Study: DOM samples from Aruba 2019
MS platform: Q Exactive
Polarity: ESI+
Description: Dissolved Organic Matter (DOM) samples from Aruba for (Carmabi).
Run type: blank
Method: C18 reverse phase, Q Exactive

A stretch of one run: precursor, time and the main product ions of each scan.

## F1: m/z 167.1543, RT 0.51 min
**MAJOR (>15%)** 84.9602	102.9706	167.1542
**MINOR (<15%)** 120.9810	125.0710	125.9863	143.9969

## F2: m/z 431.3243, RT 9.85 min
**MAJOR (>15%)** 90.9771	158.9640	226.9514	431.3241
**MINOR (<15%)** 80.9484	283.1907	314.3570	334.1798

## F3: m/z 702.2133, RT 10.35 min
**MAJOR (>15%)** 91.0579	167.0556	223.0639	225.0428	268.9789	285.0098	299.0619	355.0701	359.0282	371.1004	429.0888
**MINOR (<15%)** 149.0449	158.9643	226.9515	227.0226	281.0511	297.0827	303.0216	324.9869	341.0181	342.9985	373.0814

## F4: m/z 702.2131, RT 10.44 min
**MAJOR (>15%)** 91.0579	149.0449	167.0555	223.0637	225.0429	268.9784	285.0096	299.0617	355.0699	359.0284	371.1009	429.0889
**MINOR (<15%)** 227.0220	266.9999	281.0512	283.0302	297.0822	303.0199	341.0174	342.9980	373.0810	445.1181

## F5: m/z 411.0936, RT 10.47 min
**MAJOR (>15%)** 80.9485	90.9770	216.9231	411.0941
**MINOR (<15%)** 138.9973	158.9636	206.8954	226.9516	343.2227	384.8198

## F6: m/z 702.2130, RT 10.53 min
**MAJOR (>15%)** 91.0579	149.0447	167.0554	223.0639	225.0428	268.9781	285.0097	299.0616	355.0699	359.0283	371.1011	429.0880
**MINOR (<15%)** 90.9772	158.9645	226.9520	281.0510	297.0835	303.0199	341.0174	355.0260	373.0812	445.1203

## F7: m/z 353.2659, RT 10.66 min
**MAJOR (>15%)** 80.9485	90.9772	158.9640	216.9230	353.2661
**MINOR (<15%)** 126.0110	148.9357	226.9515	230.1403	321.1336

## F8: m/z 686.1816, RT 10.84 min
**MAJOR (>15%)** 91.0579	223.0636	225.0428	285.0095	299.0616	355.0699
**MINOR (<15%)** 167.0551	227.0222	266.9982	268.9782	281.0508	283.0305	297.0823	303.0197	359.0285	371.1004	373.0803	429.0888

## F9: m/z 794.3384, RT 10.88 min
**MAJOR (>15%)** 152.0623	153.0698	167.0856	268.9776	345.0092	363.0190	405.0100	421.0408	423.0194	439.0501	441.0301	463.0878
**MINOR (<15%)** 165.0701	254.9639	270.9589	288.9668	346.9908	369.0457	387.0552	462.5673	515.0860	547.2840

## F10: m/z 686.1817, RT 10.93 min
**MAJOR (>15%)** 91.0579	223.0636	225.0428	285.0095	299.0616	355.0698	371.1007
**MINOR (<15%)** 149.0449	167.0555	227.0220	266.9988	268.9784	281.0511	283.0303	297.0826	303.0202	359.0277	373.0804	429.0877

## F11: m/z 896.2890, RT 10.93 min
**MAJOR (>15%)** 91.0579	149.0448	167.0554	225.0430	239.0952	245.0659	281.0508	299.0618	299.0952	344.9755	355.0696	359.0284	429.0898
**MINOR (<15%)** 221.0843	227.0222	227.0547	243.0867	269.1017	283.0312	285.0103	415.0368	503.1060

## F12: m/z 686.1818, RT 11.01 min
**MAJOR (>15%)** 91.0578	223.0637	225.0429	285.0095	299.0617	355.0699	359.0287
**MINOR (<15%)** 105.0703	149.0451	167.0551	223.0857	227.0228	266.9992	268.9777	281.0495	283.0307	297.0815	303.0194	369.1814	371.1004	373.0801	429.0879

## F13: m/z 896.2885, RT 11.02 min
**MAJOR (>15%)** 91.0579	149.0448	167.0553	225.0428	239.0948	281.0507	299.0611	299.0943	344.9761	359.0279
**MINOR (<15%)** 171.0471	221.0843	225.0752	227.0221	243.0865	283.0303	285.0102	341.0172	355.0697	415.0363	429.0884	503.1071

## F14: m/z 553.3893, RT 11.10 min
**MAJOR (>15%)** 313.1808	553.3895
**MINOR (<15%)** 263.1990

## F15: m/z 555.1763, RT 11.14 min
**MAJOR (>15%)** 91.0579	223.0636	224.0640	225.0426	226.0430	285.0094	286.0101	299.0618	300.0617	355.0699	356.0704	372.1019
**MINOR (<15%)** 165.0910	169.0859	205.1223	207.1016	221.1172	267.1230	268.1260	268.9783	371.1012	374.0813

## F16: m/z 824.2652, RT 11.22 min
**MAJOR (>15%)** 91.0579	223.0632	225.0427	285.0094	299.0620	355.0701	359.0284	371.1008	429.0900
**MINOR (<15%)** 149.0448	167.0556	173.0434	197.0789	227.0227	245.0659	247.0622	268.9783	281.0511	303.0204	341.0185	361.0278	373.0798

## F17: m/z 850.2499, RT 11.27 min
**MAJOR (>15%)** 91.0579	167.0554	223.0636	225.0429	268.9783	285.0096	299.0616	355.0699	359.0283	371.1011	429.0886
**MINOR (<15%)** 149.0449	227.0222	239.0949	281.0509	283.0301	297.0826	303.0202	341.0176	342.9962	344.9758	373.0805

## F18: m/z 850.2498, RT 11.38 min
**MAJOR (>15%)** 91.0579	167.0554	223.0636	225.0427	268.9783	285.0096	299.0616	355.0698	359.0284	371.1011	429.0888
**MINOR (<15%)** 149.0449	227.0220	239.0952	281.0509	283.0306	297.0822	303.0199	341.0174	342.9968	344.9771	373.0802

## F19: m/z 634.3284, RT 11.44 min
**MAJOR (>15%)** 91.0579	169.0346	211.0272	223.0635	225.0427	227.0220	281.0506	283.0302	285.0096	285.0458	299.0615	321.2270	355.0701	377.2356	453.2344
**MINOR (<15%)** 93.0370	151.0241	226.9514	229.0007	268.9786	371.1005	451.2533

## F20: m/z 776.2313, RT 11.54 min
**MAJOR (>15%)** 91.0579	149.0449	167.0555	223.0636	225.0428	268.9784	285.0096	299.0616	355.0699	359.0284	371.1012	429.0885
**MINOR (<15%)** 227.0221	281.0508	283.0296	297.0823	303.0199	341.0175	342.9974	344.9766	373.0803	415.0372

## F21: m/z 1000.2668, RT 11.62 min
**MAJOR (>15%)** 91.0579	223.0636	225.0430	268.9783	285.0095	299.0617	355.0699	359.0288	429.0884
**MINOR (<15%)** 149.0447	167.0552	227.0213	266.9979	281.0513	283.0310	297.0833	303.0195	341.0183	344.9765	371.1016	373.0798	445.1193

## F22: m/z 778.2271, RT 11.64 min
**MAJOR (>15%)** 91.0579	223.0636	225.0420	268.9782	285.0096	299.0617	355.0700	359.0283	371.1011	429.0889
**MINOR (<15%)** 149.0449	167.0554	227.0222	281.0509	283.0303	297.0823	303.0200	324.9860	341.0182	342.9981	373.0813	445.1207

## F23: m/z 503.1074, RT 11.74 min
**MAJOR (>15%)** 91.0579	149.0449	167.0554	299.0617	344.9762
**MINOR (<15%)** 221.0844	239.0952	281.0508	283.0302	359.0289	415.0370

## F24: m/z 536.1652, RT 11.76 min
**MAJOR (>15%)** 149.0448	167.0553	281.0507	299.0615	344.9761
**MINOR (<15%)** 91.0578	221.0842	223.0636	225.0428	239.0948	283.0302	359.0281	415.0364	503.1071

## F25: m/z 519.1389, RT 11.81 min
**MAJOR (>15%)** 91.0579	149.0449	167.0555	281.0504	299.0616	344.9767
**MINOR (<15%)** 91.9482	95.0861	197.1143	223.0638	225.0438	239.0939	283.0309	359.0310	415.0375	454.4618

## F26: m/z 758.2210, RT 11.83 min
**MAJOR (>15%)** 91.0579	149.0451	167.0557	225.0431	239.0948	299.0618	344.9762	359.0280	415.0372
**MINOR (<15%)** 221.0851	227.0229	281.0506	283.0300	285.0098	299.0946	341.0189	342.9954	355.0709	429.0891	469.0569	503.1077	673.7415

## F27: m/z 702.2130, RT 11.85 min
**MAJOR (>15%)** 91.0579	167.0553	223.0636	225.0429	268.9783	285.0095	299.0616	355.0698	359.0282	371.1007	429.0889
**MINOR (<15%)** 149.0450	227.0223	281.0507	283.0302	297.0824	303.0204	324.9855	341.0169	342.9966	373.0803	445.1192

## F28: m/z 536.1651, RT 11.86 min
**MAJOR (>15%)** 149.0448	167.0554	281.0508	299.0616	344.9762
**MINOR (<15%)** 91.0579	221.0840	223.0635	225.0427	239.0948	283.0302	359.0283	415.0366	503.1071

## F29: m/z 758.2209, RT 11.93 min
**MAJOR (>15%)** 91.0579	149.0449	167.0554	225.0428	239.0947	299.0616	344.9763	359.0284
**MINOR (<15%)** 221.0841	227.0220	268.9786	281.0501	283.0294	285.0092	324.9883	341.0181	342.9958	355.0703	373.0824	415.0371	429.0899	503.1054

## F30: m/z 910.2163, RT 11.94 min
**MAJOR (>15%)** 91.0579	149.0449	167.0556	221.0849	225.0429	239.0955	285.0091	299.0619	355.0702	359.0293	415.0375	418.9957	475.0038
**MINOR (<15%)** 223.0642	268.9786	281.0519	344.9772	371.1016	429.0891	460.9509	493.0163	563.0769
